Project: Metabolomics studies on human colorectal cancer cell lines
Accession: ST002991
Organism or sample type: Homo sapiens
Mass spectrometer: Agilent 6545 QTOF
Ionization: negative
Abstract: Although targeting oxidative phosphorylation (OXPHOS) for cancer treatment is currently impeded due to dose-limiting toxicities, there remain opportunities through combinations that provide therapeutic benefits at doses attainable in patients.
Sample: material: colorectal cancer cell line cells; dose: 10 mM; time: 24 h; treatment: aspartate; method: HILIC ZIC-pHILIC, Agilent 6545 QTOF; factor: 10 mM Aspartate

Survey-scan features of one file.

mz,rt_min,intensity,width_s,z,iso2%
326.208,3.44,5.1e3,26,-,-
437.280,3.44,3.7e3,23,-,-
96.961,3.44,3.0e3,3,-,-
389.076,3.44,2.3e3,11,-,-
599.500,3.45,1.0e4,56,-,-
421.250,3.45,4.6e3,20,-,-
328.254,3.45,4.1e3,11,-,-
622.608,3.45,4.0e3,37,-,-
632.627,3.45,3.4e3,34,-,-
329.247,3.46,7.9e3,28,-,-
717.556,3.46,6.7e3,45,-,-
267.178,3.46,4.3e3,7,-,-
309.300,3.46,3.5e3,32,-,-
757.579,3.46,3.3e3,34,-,-
309.242,3.46,3.2e3,20,-,-
342.267,3.46,3.2e3,26,-,-
638.605,3.46,3.1e3,20,-,-
591.611,3.46,3.0e3,26,-,-
305.268,3.46,2.7e3,15,-,-
875.669,3.48,8.6e3,55,-,-
301.216,3.48,7.4e3,28,-,-
315.136,3.48,7.1e3,24,-,-
303.252,3.48,5.6e3,20,-,-
429.354,3.48,5.5e3,34,-,-
737.524,3.48,3.7e3,5,-,-
371.278,3.48,3.2e3,42,-,-
877.672,3.48,3.0e3,17,-,-
438.259,3.48,2.8e3,16,-,-
279.252,3.48,2.6e3,12,-,-
565.541,3.48,2.4e3,9,-,-
356.283,3.48,2.2e3,6,-,-
303.232,3.49,1.1e4,32,-,-
826.673,3.49,1.1e4,39,-,-
297.171,3.49,9.4e3,44,-,-
183.012,3.49,4.3e3,24,-,-
713.524,3.49,3.9e3,6,-,-
494.993,3.49,3.6e3,18,-,-
851.602,3.49,3.1e3,6,-,-
341.228,3.49,3.0e3,15,-,-
643.487,3.49,2.9e3,16,-,-
